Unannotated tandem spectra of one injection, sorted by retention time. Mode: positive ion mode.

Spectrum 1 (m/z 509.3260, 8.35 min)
509.3216: 100; 480.3680: 5; 471.3011: 4; 468.3629: 9; 468.3041: 7; 467.3134: 7; 463.3314: 16; 446.5483: 4; 387.2156: 8; 370.2401: 5; 369.2303: 33; 348.1776: 8; 343.1692: 9; 337.1725: 4; 325.1836: 7; 265.1545: 31; 205.2062: 45; 168.1073: 8

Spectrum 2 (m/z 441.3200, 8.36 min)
424.3279: 16; 423.3310: 43; 423.2971: 13; 422.2490: 23; 401.3331: 17; 399.2794: 38; 398.3083: 23; 391.3027: 92; 377.2867: 15; 355.3174: 22; 348.2170: 15; 317.2477: 19; 313.0777: 13; 299.1978: 24; 297.1888: 17; 281.1183: 13; 258.1579: 100; 247.1590: 14; 234.1328: 13; 231.0332: 18; 181.0498: 17; 154.0694: 19; 149.0693: 15; 143.1055: 16; 123.0770: 25; 122.1024: 22; 111.0825: 14; 97.1030: 12

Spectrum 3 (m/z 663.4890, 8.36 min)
623.3896: 3; 609.4047: 6; 608.3979: 10; 608.3726: 9; 607.3904: 12; 603.4512: 4; 552.3322: 37; 551.3264: 39; 526.2206: 4; 521.2770: 4; 497.2738: 5; 496.4641: 5; 496.2699: 9; 495.2720: 100; 465.4083: 4; 454.1544: 7; 439.2003: 4; 407.2846: 5; 386.2560: 7; 377.3227: 4; 351.2531: 21; 327.0746: 4; 315.2846: 5; 289.0359: 44; 270.0918: 7; 251.1860: 5; 241.1609: 3; 176.0697: 7

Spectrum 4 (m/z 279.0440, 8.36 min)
265.1530: 8; 264.1608: 9; 264.1411: 16; 250.2472: 7; 249.1650: 17; 248.1545: 46; 247.2431: 8; 247.1537: 10; 240.0751: 7; 239.1473: 10; 238.1909: 10; 224.1135: 12; 207.1138: 26; 207.0622: 8; 203.0741: 8; 202.0527: 27; 201.0481: 100; 199.1072: 7; 189.0890: 13; 180.0879: 13; 174.0525: 12; 173.1393: 9; 173.0552: 10; 168.1074: 8; 168.0623: 28; 165.0741: 13; 129.0790: 6; 93.0676: 8

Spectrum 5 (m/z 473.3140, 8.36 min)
418.2532: 8; 417.2578: 29; 409.2418: 3; 393.3066: 2; 362.1942: 23; 361.3805: 2; 361.1920: 100; 305.1290: 28; 249.0671: 16

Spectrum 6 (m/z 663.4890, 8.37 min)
647.2507: 8; 646.5122: 11; 625.3969: 8; 624.4155: 8; 623.3522: 9; 608.4064: 16; 608.3753: 10; 607.4301: 8; 607.3906: 59; 553.3257: 12; 552.3350: 43; 551.3450: 30; 551.3226: 93; 496.3029: 14; 496.2695: 53; 495.5478: 8; 495.3931: 23; 495.2819: 43; 495.2565: 100; 491.3554: 7; 439.2005: 14; 386.2747: 11; 375.2893: 9; 351.2517: 17; 289.0279: 60; 270.0768: 17; 261.2094: 9; 214.1037: 8

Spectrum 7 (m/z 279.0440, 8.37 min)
264.1531: 19; 264.1339: 13; 251.1438: 22; 250.1719: 55; 249.1617: 15; 247.1396: 14; 243.2007: 14; 237.1246: 60; 233.1454: 15; 233.1316: 17; 224.1770: 12; 221.1325: 12; 211.1173: 18; 201.1252: 43; 201.0529: 34; 201.0401: 100; 193.1047: 16; 189.0775: 14; 183.9152: 12; 162.1312: 19; 159.0837: 14; 155.0829: 11; 153.0707: 12; 146.1038: 18; 145.0995: 24; 135.1141: 17; 95.0872: 17; 81.0758: 23

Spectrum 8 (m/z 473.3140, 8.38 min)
445.3013: 2; 431.2806: 6; 418.2607: 13; 417.2542: 36; 363.7856: 3; 362.1950: 28; 361.1936: 100; 306.1419: 3; 305.1399: 7; 305.1271: 17; 250.1689: 3; 191.1477: 5; 183.1190: 6

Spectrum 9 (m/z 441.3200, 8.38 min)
424.3250: 28; 423.3197: 100; 410.3171: 25; 409.3128: 25; 397.3102: 77; 391.2934: 25; 369.2817: 32; 368.0776: 28; 299.2030: 23; 286.1863: 30; 285.1838: 31; 267.1745: 93; 245.1563: 46; 243.1278: 33; 237.1592: 32; 217.1911: 27; 215.1423: 43; 213.1247: 23; 204.0985: 26; 203.1105: 57; 201.1310: 49; 201.1189: 22; 191.1056: 32; 185.0908: 29; 175.1438: 24; 161.1402: 22; 145.0957: 32; 111.0818: 36

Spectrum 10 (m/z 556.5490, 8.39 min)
542.2739: 3; 541.5073: 4; 540.5223: 5; 539.5164: 27; 538.5167: 100; 521.5173: 6; 520.5000: 17; 506.2791: 5; 505.2963: 4; 501.3078: 5; 318.2930: 9; 312.2991: 5; 311.2858: 3; 300.2915: 17; 284.2929: 4; 283.2851: 4; 283.2727: 3; 282.2783: 34; 278.1742: 6; 274.0733: 3; 265.2819: 6; 265.2534: 35; 264.2621: 7; 256.2677: 13; 255.2846: 3; 213.1725: 3; 168.1025: 3; 168.0933: 7

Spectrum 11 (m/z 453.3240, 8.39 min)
436.4250: 68; 435.3255: 100; 425.3082: 42; 425.2878: 31; 424.3117: 51; 423.3255: 43; 421.3074: 96; 393.3159: 26; 391.2984: 40; 341.2523: 26; 337.2383: 62; 330.2104: 29; 329.2079: 48; 328.2314: 27; 279.1774: 29; 270.3093: 26; 265.1579: 41; 255.1671: 38; 241.1297: 32; 239.1838: 33; 211.1149: 39; 209.1667: 26; 189.1139: 27; 188.1143: 29; 181.1040: 58; 174.1032: 28; 171.1176: 62; 138.1261: 33

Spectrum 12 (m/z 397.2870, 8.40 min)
379.3040: 40; 369.1055: 33; 365.2980: 29; 365.2782: 83; 356.3230: 35; 354.2878: 54; 353.2814: 27; 341.2637: 62; 325.2594: 100; 301.2491: 31; 274.1906: 94; 273.1913: 65; 271.1782: 27; 255.1807: 82; 250.2283: 26; 240.1783: 27; 235.1451: 54; 231.1392: 36; 215.1442: 33; 187.1116: 45; 179.1770: 43; 177.0958: 26; 160.1159: 38; 148.1172: 25; 147.0757: 37; 109.0628: 35; 95.0756: 29; 69.0692: 45

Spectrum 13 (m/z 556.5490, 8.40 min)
556.5444: 16; 540.5156: 9; 539.8861: 5; 539.5239: 45; 539.5053: 22; 538.5201: 100; 524.3362: 8; 523.3952: 28; 520.5125: 17; 434.2265: 6; 428.2711: 5; 389.3229: 7; 318.3115: 5; 313.2075: 5; 311.2917: 6; 302.0732: 5; 301.2979: 8; 300.2938: 10; 300.2809: 11; 283.2643: 8; 282.2802: 71; 265.2734: 6; 264.2743: 13; 256.2645: 11; 247.2373: 8; 179.0705: 5; 168.1029: 11; 99.0843: 6

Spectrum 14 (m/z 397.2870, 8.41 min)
367.2924: 27; 366.2924: 41; 365.2864: 62; 342.1416: 35; 273.1806: 26; 273.0218: 21; 272.1647: 29; 271.1676: 39; 253.1582: 38; 251.1771: 34; 245.2195: 19; 237.1636: 22; 232.0246: 20; 229.1212: 20; 227.1851: 35; 219.1427: 37; 218.1638: 44; 213.1364: 19; 196.1283: 26; 187.9759: 100; 180.1079: 24; 174.1305: 19; 148.1218: 24; 125.1350: 32; 123.0804: 24; 107.0735: 28; 107.0542: 22; 95.0848: 31

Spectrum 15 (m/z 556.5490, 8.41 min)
541.2930: 5; 540.5239: 8; 539.5202: 83; 538.5237: 100; 538.4952: 39; 521.5184: 14; 520.5073: 30; 510.1800: 7; 414.2635: 5; 395.3336: 5; 328.2862: 5; 320.2856: 10; 318.3027: 11; 301.2808: 5; 300.2898: 68; 283.2828: 10; 282.2888: 24; 282.2747: 33; 277.2135: 5; 266.2540: 5; 265.2533: 9; 264.2695: 54; 256.2598: 6; 180.1041: 6; 155.0791: 5; 135.1235: 5; 133.0858: 7; 93.0699: 6

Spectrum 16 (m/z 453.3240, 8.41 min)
438.3322: 17; 436.3421: 53; 424.3297: 63; 411.3297: 17; 409.1838: 100; 397.2990: 15; 396.2941: 17; 393.3112: 23; 392.2972: 22; 390.2859: 19; 382.3193: 40; 369.2752: 15; 347.2657: 17; 327.0556: 17; 319.2131: 15; 310.0707: 46; 297.1888: 17; 270.3123: 27; 267.1753: 43; 263.1447: 23; 261.1656: 45; 239.1479: 30; 237.1597: 17; 203.0677: 15; 201.1173: 20; 187.1140: 30; 138.1221: 40; 117.0674: 16

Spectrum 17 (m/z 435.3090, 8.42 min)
415.2311: 37; 411.3157: 43; 407.2881: 43; 406.3057: 40; 405.3188: 79; 393.3083: 42; 392.6694: 68; 392.3136: 30; 392.2574: 60; 388.2677: 38; 351.0918: 40; 331.2574: 100; 325.2118: 42; 315.1910: 42; 311.1861: 41; 308.2496: 29; 297.2631: 30; 285.1927: 61; 281.1816: 29; 279.1873: 53; 271.2025: 29; 270.3373: 28; 265.1629: 51; 193.1080: 29; 167.0734: 42; 158.0896: 29; 147.1166: 33; 142.0774: 28

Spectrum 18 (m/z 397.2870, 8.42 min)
383.1654: 32; 382.2470: 27; 379.3105: 35; 355.3697: 33; 350.2330: 52; 345.2661: 26; 341.0156: 41; 338.2958: 41; 336.0505: 32; 309.2570: 35; 286.1044: 27; 285.1324: 56; 280.2909: 29; 273.1857: 32; 256.1886: 50; 245.1852: 67; 243.2030: 30; 232.1682: 45; 214.1272: 56; 213.1288: 32; 199.1636: 73; 185.1305: 100; 182.1688: 30; 177.1272: 27; 145.0990: 26; 144.1397: 35; 81.0726: 48; 71.0496: 26

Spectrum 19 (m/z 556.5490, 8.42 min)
556.5566: 3; 540.5156: 2; 539.5268: 29; 538.5175: 100; 520.5048: 12; 321.2209: 2; 319.2959: 4; 318.3037: 14; 311.2893: 2; 300.2889: 17; 284.2821: 2; 283.2614: 2; 282.2747: 25; 265.2603: 8; 264.2767: 5; 264.2635: 9; 262.2490: 2; 257.2629: 2; 256.2596: 6; 252.2655: 2

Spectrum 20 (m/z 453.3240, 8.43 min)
438.3475: 13; 425.3276: 14; 424.3245: 100; 413.2634: 13; 407.3088: 16; 406.3030: 13; 391.2907: 15; 363.3030: 37; 357.1543: 18; 329.1649: 18; 327.3398: 19; 327.2924: 21; 327.1967: 38; 327.0890: 14; 278.1667: 15; 257.2290: 19; 255.1593: 24; 222.0982: 12; 211.1434: 20; 199.1543: 29; 185.0897: 14; 181.1003: 13; 171.0714: 14; 138.1329: 13; 137.1013: 14; 121.0998: 19; 109.1039: 14; 71.0872: 12

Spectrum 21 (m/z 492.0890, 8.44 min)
492.0883: 100; 477.3286: 2; 463.3318: 6; 461.3971: 3; 452.3207: 4; 452.1035: 3; 451.3521: 3; 451.3135: 26; 450.3739: 2; 449.3566: 2; 445.3052: 3; 438.2132: 2; 421.3231: 2; 392.3191: 2; 392.1011: 2; 391.0804: 11; 383.1385: 4; 376.3064: 2; 364.0684: 2; 330.0190: 2; 309.1380: 3; 261.1266: 4; 249.1638: 3; 177.0558: 4; 175.0751: 2; 169.9577: 3; 163.1505: 2; 69.0661: 2

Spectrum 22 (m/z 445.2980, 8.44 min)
427.3062: 32; 408.2945: 21; 402.3254: 29; 401.3424: 36; 401.3228: 60; 370.3176: 55; 359.2735: 33; 349.2783: 59; 345.2619: 47; 319.1755: 71; 319.1636: 47; 315.1749: 19; 309.2615: 30; 301.1560: 25; 286.1940: 30; 283.1659: 20; 275.1793: 73; 274.1718: 35; 261.1313: 30; 252.1076: 45; 241.1210: 31; 238.1630: 28; 227.1133: 57; 221.1377: 64; 183.1147: 100; 157.0969: 25; 128.1057: 24; 108.0494: 28

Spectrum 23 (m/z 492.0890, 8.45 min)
492.0851: 100; 477.3368: 6; 464.0853: 2; 463.3312: 5; 463.3073: 15; 453.3480: 2; 452.3304: 19; 452.2910: 2; 451.3138: 32; 447.2720: 2; 433.3229: 2; 431.8896: 2; 421.3230: 2; 410.2913: 3; 393.3107: 2; 392.0885: 4; 391.3043: 5; 391.0762: 20; 368.2136: 1; 339.3073: 2; 325.1902: 3; 315.1841: 3; 298.1530: 2; 209.1374: 3; 199.1203: 2; 194.1225: 5; 191.0168: 2; 109.0947: 2

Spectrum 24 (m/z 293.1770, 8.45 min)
275.1362: 43; 266.2032: 24; 251.2805: 43; 251.2098: 26; 251.0509: 29; 249.1212: 24; 248.1676: 28; 238.1619: 33; 237.1613: 67; 227.1823: 100; 225.1674: 64; 213.1245: 47; 201.1524: 31; 199.1442: 84; 197.1380: 45; 195.1108: 100; 194.0801: 34; 193.0889: 41; 180.1022: 29; 169.1051: 52; 168.1349: 22; 168.0850: 24; 151.1456: 29; 151.1154: 48; 143.0844: 41; 133.1026: 24; 109.0976: 41; 95.0877: 74

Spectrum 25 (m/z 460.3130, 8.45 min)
429.2863: 8; 427.3101: 9; 421.3011: 7; 419.3165: 14; 418.3280: 10; 401.3467: 15; 401.3087: 27; 401.2937: 10; 400.2993: 100; 382.1547: 10; 375.2249: 20; 363.1713: 7; 352.6737: 8; 347.2541: 16; 304.2015: 10; 276.1646: 15; 258.1577: 14; 207.1350: 15; 201.1584: 11

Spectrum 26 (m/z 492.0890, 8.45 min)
492.0869: 100; 464.3263: 3; 463.3421: 4; 463.3208: 10; 453.3424: 3; 453.2917: 12; 452.3379: 10; 452.3202: 10; 451.3155: 37; 430.3773: 3; 423.2721: 3; 408.3165: 2; 392.0802: 9; 391.2773: 2; 391.0774: 14; 366.2866: 3; 363.0728: 5; 355.9912: 2; 351.2216: 5; 337.2700: 2; 278.1944: 5; 275.0499: 6; 265.2520: 3; 219.1074: 3; 213.1588: 3; 193.1604: 2; 132.9645: 2; 79.0573: 2

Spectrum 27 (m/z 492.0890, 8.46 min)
492.0898: 100; 477.4170: 3; 477.3252: 2; 474.3370: 2; 463.3294: 2; 463.3117: 7; 453.3274: 2; 452.3229: 6; 451.3178: 48; 451.1639: 1; 445.3106: 2; 435.1183: 1; 435.0794: 2; 427.2772: 2; 393.0835: 2; 392.0911: 4; 392.0655: 5; 391.0814: 29; 381.2972: 2; 371.1000: 2; 348.0576: 2; 338.1744: 2; 325.2943: 2; 262.1966: 3; 164.1140: 4; 147.1213: 1; 145.1034: 2; 81.0717: 2

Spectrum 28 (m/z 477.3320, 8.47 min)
477.3352: 100; 446.3244: 5; 446.3036: 8; 445.3179: 17; 445.3006: 20; 427.2975: 6; 417.1557: 4; 403.3286: 6; 403.2669: 8; 402.3256: 13; 401.3201: 77; 377.2457: 5; 360.2682: 5; 345.2604: 8; 322.1869: 7; 321.1848: 15; 319.1772: 22; 319.1595: 26; 309.2589: 9; 277.1975: 12; 276.1812: 5; 275.1786: 23; 265.1274: 7; 251.1109: 8; 249.1623: 9; 227.1048: 17; 183.1169: 16; 167.0847: 4

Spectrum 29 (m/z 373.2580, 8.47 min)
335.2568: 17; 317.2265: 18; 309.2661: 12; 303.2119: 38; 293.2273: 86; 289.1929: 15; 283.2402: 15; 275.1770: 38; 253.1957: 58; 252.1896: 46; 251.1792: 100; 250.1698: 13; 249.1673: 19; 247.1533: 13; 237.1621: 12; 233.1303: 18; 225.1685: 14; 222.1377: 13; 221.1322: 12; 213.1586: 13; 211.1465: 18; 209.1306: 18; 197.1316: 18; 195.1154: 20; 183.1175: 24; 157.1010: 41; 156.0962: 16; 109.1058: 14

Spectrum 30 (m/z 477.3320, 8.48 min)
477.3317: 100; 446.3128: 5; 445.3091: 23; 427.3000: 6; 403.2762: 3; 403.2608: 7; 402.3219: 5; 401.3201: 18; 365.2567: 3; 348.2019: 2; 345.2545: 4; 333.2579: 3; 321.2654: 3; 321.1796: 6; 320.1733: 2; 319.1687: 23; 310.2758: 3; 309.2587: 9; 309.2432: 3; 279.0902: 5; 276.1797: 6; 275.1806: 15; 247.1411: 2; 221.1144: 4; 195.1082: 8; 183.1151: 4; 98.1056: 2; 69.0689: 3

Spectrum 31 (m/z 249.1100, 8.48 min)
237.1595: 15; 236.1591: 12; 235.1429: 28; 234.1476: 28; 234.1372: 100; 221.1333: 17; 220.1303: 18; 219.1230: 11; 219.1077: 21; 209.1305: 17; 208.1088: 27; 207.1162: 90; 206.1096: 15; 205.1018: 35; 197.1324: 19; 195.1132: 72; 193.0974: 57; 192.0984: 37; 185.1335: 11; 181.1037: 20; 179.0843: 24; 170.1122: 43; 168.0927: 11; 158.1030: 13; 157.0988: 33; 141.0745: 18; 135.1208: 14; 117.0725: 14

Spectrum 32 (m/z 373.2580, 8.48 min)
307.2354: 18; 306.2299: 18; 305.2137: 17; 303.2106: 42; 297.2594: 26; 293.2272: 100; 289.1921: 21; 276.1874: 16; 269.2218: 20; 253.1950: 25; 252.1984: 19; 252.1833: 33; 251.1785: 63; 249.1668: 27; 248.1481: 19; 247.1505: 36; 225.1660: 27; 223.1429: 28; 221.1325: 69; 213.1547: 15; 211.1494: 20; 199.1434: 16; 195.1154: 32; 191.1026: 31; 185.1288: 15; 183.1158: 51; 157.0984: 26; 155.0876: 30

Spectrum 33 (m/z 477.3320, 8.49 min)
477.3350: 100; 460.3368: 1; 447.3020: 4; 445.3152: 5; 436.2836: 1; 427.2865: 2; 406.3083: 1; 405.2724: 1; 402.3076: 3; 401.3202: 9; 389.2380: 2; 345.2610: 1; 336.2822: 2; 333.2637: 2; 321.1838: 4; 319.1653: 6; 317.1457: 1; 309.2498: 2; 301.1489: 2; 294.0556: 1; 293.1456: 1; 276.1831: 2; 275.1753: 2; 251.1000: 2; 248.1443: 2; 225.0871: 2; 209.1303: 1; 183.1193: 3

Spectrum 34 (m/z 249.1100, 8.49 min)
247.1436: 11; 235.1496: 7; 235.1358: 10; 234.2555: 8; 234.1410: 68; 233.1368: 13; 222.1357: 10; 221.1332: 30; 221.1218: 13; 220.1372: 11; 220.1193: 22; 219.1162: 13; 210.1354: 26; 208.1193: 20; 207.1145: 100; 205.1028: 14; 196.1198: 7; 195.1170: 33; 194.1028: 12; 193.1031: 21; 183.1176: 16; 181.1053: 16; 178.0753: 9; 157.0958: 26; 155.0909: 7; 145.1044: 9; 141.0763: 9; 133.1045: 10

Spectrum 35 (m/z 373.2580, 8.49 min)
307.2333: 47; 303.2113: 91; 296.2444: 21; 293.2276: 75; 290.1972: 14; 289.1992: 15; 276.1819: 15; 275.1796: 59; 261.1597: 45; 253.2000: 29; 251.1795: 100; 250.1723: 20; 249.1606: 47; 248.1556: 24; 247.1488: 47; 235.1462: 12; 226.1720: 17; 221.1324: 71; 211.1484: 22; 209.1346: 23; 199.1493: 13; 197.1291: 15; 183.1154: 52; 181.0994: 19; 171.1149: 13; 157.1029: 35; 155.0829: 40; 145.0996: 14

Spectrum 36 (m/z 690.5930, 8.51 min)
408.2765: 8; 407.2744: 58; 352.2532: 26; 351.2488: 100

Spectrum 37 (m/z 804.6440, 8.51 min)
748.5032: 9; 747.5496: 3; 747.4882: 25; 746.4838: 39; 745.4763: 62; 745.4428: 17; 624.4988: 13; 623.4973: 44; 623.4620: 3; 622.4858: 53; 621.4824: 100; 602.5134: 3; 601.5265: 4; 600.5095: 8; 599.5244: 4; 599.5015: 7; 465.2325: 5; 429.1231: 4; 428.1314: 25; 378.3174: 2; 377.3183: 6; 217.1911: 2; 146.9815: 13

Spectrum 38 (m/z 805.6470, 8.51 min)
749.4833: 5; 748.5361: 3; 748.5035: 16; 747.4949: 54; 747.4641: 13; 746.4803: 31; 745.4779: 44; 625.5118: 3; 624.5046: 19; 624.4773: 6; 623.4967: 70; 622.4895: 67; 621.5318: 6; 621.4853: 100; 601.5219: 13; 600.5064: 10; 599.5054: 15; 599.4731: 3; 524.3190: 4; 432.1155: 5; 431.1516: 3; 430.1398: 7; 428.2547: 4; 428.1553: 7; 428.1328: 8; 428.1156: 5; 287.0994: 4; 146.9824: 14

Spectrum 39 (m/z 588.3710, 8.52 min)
570.3688: 42; 569.3724: 22; 533.4133: 20; 519.3143: 51; 491.3556: 26; 470.2119: 20; 463.2359: 33; 459.3465: 24; 444.3460: 37; 434.0928: 22; 430.3833: 26; 430.3625: 100; 393.3083: 27; 381.1932: 33; 335.2535: 31; 335.2195: 21; 267.1755: 25; 257.2486: 24; 249.2544: 22; 249.1629: 60; 214.1477: 98; 212.0299: 40; 184.1177: 20; 179.1752: 20; 157.1033: 40; 137.1311: 21; 135.1180: 31; 121.1040: 20

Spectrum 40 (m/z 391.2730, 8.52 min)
375.3074: 55; 373.2811: 32; 363.2991: 25; 268.1868: 41; 267.1747: 100; 267.1595: 42; 266.1622: 26; 265.1572: 46; 264.1777: 36; 248.1716: 37; 243.1693: 35; 239.1380: 50; 237.1627: 25; 236.1641: 40; 227.1374: 24; 213.1628: 33; 212.1646: 35; 211.1528: 35; 211.1373: 32; 209.1331: 32; 200.1553: 26; 195.1155: 33; 195.0888: 33; 189.1624: 58; 135.1175: 30; 109.0685: 24; 105.0689: 56; 83.0872: 31

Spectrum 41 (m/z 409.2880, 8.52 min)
394.3160: 32; 390.2913: 27; 390.2260: 28; 381.3098: 62; 380.2959: 28; 379.3350: 29; 376.3011: 40; 363.2968: 29; 339.2276: 55; 330.2306: 28; 320.1992: 100; 282.1539: 35; 271.1696: 42; 270.1918: 50; 231.2054: 38; 230.1217: 29; 227.1427: 50; 225.1354: 40; 221.1878: 28; 199.1449: 30; 195.2159: 30; 189.0901: 31; 189.0792: 67; 171.1161: 40; 149.1304: 45; 145.1024: 28; 137.0611: 36; 135.1187: 28

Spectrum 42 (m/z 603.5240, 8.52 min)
587.5526: 20; 586.4738: 34; 584.5214: 66; 575.3102: 21; 565.3390: 32; 541.3765: 18; 532.3474: 21; 526.3618: 54; 495.2815: 30; 439.3348: 25; 421.0130: 51; 402.2365: 27; 388.0683: 29; 378.3271: 18; 377.3251: 100; 355.1971: 38; 334.2609: 37; 322.2780: 32; 321.2555: 24; 321.2292: 47; 320.2290: 43; 294.2234: 20; 287.1522: 18; 266.2675: 27; 265.1520: 21; 209.1303: 30; 173.1357: 21; 81.0691: 25

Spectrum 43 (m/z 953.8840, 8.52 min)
951.7538: 29; 951.7205: 23; 927.6964: 19; 866.3840: 20; 865.6377: 26; 864.5911: 19; 853.6331: 21; 839.4097: 19; 805.5662: 24; 674.5038: 44; 673.9288: 20; 673.5245: 23; 673.4898: 76; 672.4927: 57; 671.4854: 83; 670.4772: 50; 660.5251: 20; 659.5164: 26; 659.4630: 26; 639.4979: 31; 609.3857: 35; 579.1280: 31; 576.1890: 23; 405.0812: 45; 387.1561: 22; 353.2320: 100; 318.2509: 29; 119.0879: 37

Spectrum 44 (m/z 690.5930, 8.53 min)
408.2807: 17; 407.2777: 56; 377.3143: 8; 352.2542: 25; 351.2492: 100

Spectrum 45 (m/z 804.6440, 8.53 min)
763.4521: 2; 748.4871: 7; 747.4959: 25; 746.4795: 34; 745.4807: 43; 624.4993: 12; 623.5009: 59; 622.4869: 51; 621.4848: 100; 602.5233: 3; 601.5193: 11; 600.5230: 2; 600.4971: 5; 599.5023: 14; 465.2321: 5; 429.1449: 2; 428.1324: 27; 378.3253: 4; 377.3192: 5; 146.9824: 10

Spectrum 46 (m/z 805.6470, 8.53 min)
767.3708: 2; 749.4837: 2; 748.4968: 13; 747.4883: 39; 746.4778: 28; 745.4753: 44; 624.5048: 28; 624.4724: 6; 623.7010: 2; 623.4961: 52; 622.4930: 41; 622.4691: 10; 621.4857: 100; 602.5116: 3; 601.5261: 7; 600.5043: 12; 599.5046: 12; 576.5173: 2; 466.2459: 3; 465.2326: 4; 430.1346: 6; 429.1362: 6; 428.2419: 2; 428.1551: 3; 428.1277: 9; 377.3248: 2; 146.9823: 5

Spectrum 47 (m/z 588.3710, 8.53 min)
572.3351: 25; 571.3749: 50; 569.4861: 25; 559.3537: 19; 556.6802: 23; 555.4630: 19; 551.3183: 20; 547.3490: 20; 529.6768: 24; 513.3500: 21; 513.3259: 18; 498.4247: 21; 475.0691: 19; 439.2207: 15; 430.3670: 100; 426.3370: 41; 412.3486: 15; 378.0561: 15; 336.2646: 15; 267.1049: 20; 263.1303: 16; 197.1011: 14; 195.0643: 17; 179.1439: 17; 175.1456: 19; 163.1530: 14; 135.1149: 18; 105.0704: 30

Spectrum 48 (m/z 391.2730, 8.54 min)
375.3029: 54; 373.2832: 60; 361.0523: 34; 334.2455: 28; 312.2305: 30; 307.2401: 27; 268.1879: 100; 268.1747: 27; 267.1707: 46; 266.1663: 56; 265.1648: 56; 253.1538: 42; 237.1685: 56; 229.1600: 26; 214.1655: 32; 213.1750: 26; 213.1645: 38; 211.1480: 67; 209.1317: 40; 197.1295: 36; 195.1106: 39; 179.1516: 45; 173.1012: 83; 173.0908: 31; 163.1543: 63; 157.1010: 33; 119.0793: 45; 93.0718: 57

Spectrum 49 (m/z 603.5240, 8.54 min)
572.4673: 15; 571.3856: 25; 565.3505: 31; 557.3887: 15; 505.3377: 16; 417.0513: 15; 393.3164: 39; 363.3088: 21; 351.2754: 27; 333.0852: 18; 323.2699: 18; 322.2767: 21; 321.2353: 100; 313.2841: 17; 309.2891: 14; 308.2903: 50; 292.1714: 14; 251.1604: 12; 240.0816: 14; 181.0608: 21; 168.0960: 12; 155.0870: 13; 95.0790: 16

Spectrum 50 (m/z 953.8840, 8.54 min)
951.7163: 100; 936.0172: 40; 674.4897: 78; 674.4559: 17; 673.5105: 72; 673.4780: 26; 672.4868: 23; 671.5005: 43; 660.5206: 20; 659.5195: 20; 655.4872: 22; 639.5055: 53; 600.4789: 26; 599.4973: 18; 559.1554: 18; 545.3118: 53; 354.2335: 19; 353.2305: 72; 332.9310: 28; 327.2350: 21; 209.9542: 24; 77.0124: 24

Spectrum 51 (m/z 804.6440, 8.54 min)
748.4934: 11; 747.4956: 27; 746.4840: 31; 745.4810: 51; 624.5061: 13; 623.5031: 54; 622.4922: 46; 621.4866: 100; 601.5464: 2; 601.5233: 10; 600.5087: 7; 599.5097: 13; 466.2379: 3; 465.2371: 4; 429.1418: 2; 428.1360: 15; 377.3246: 2; 146.9784: 6

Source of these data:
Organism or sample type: Lecanicillium psalliotae
Acquired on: Xevo TQ MS
Study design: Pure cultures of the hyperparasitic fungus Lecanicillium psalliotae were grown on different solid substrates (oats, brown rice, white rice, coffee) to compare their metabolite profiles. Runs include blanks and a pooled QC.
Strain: H35
Medium: brown rice
Dataset: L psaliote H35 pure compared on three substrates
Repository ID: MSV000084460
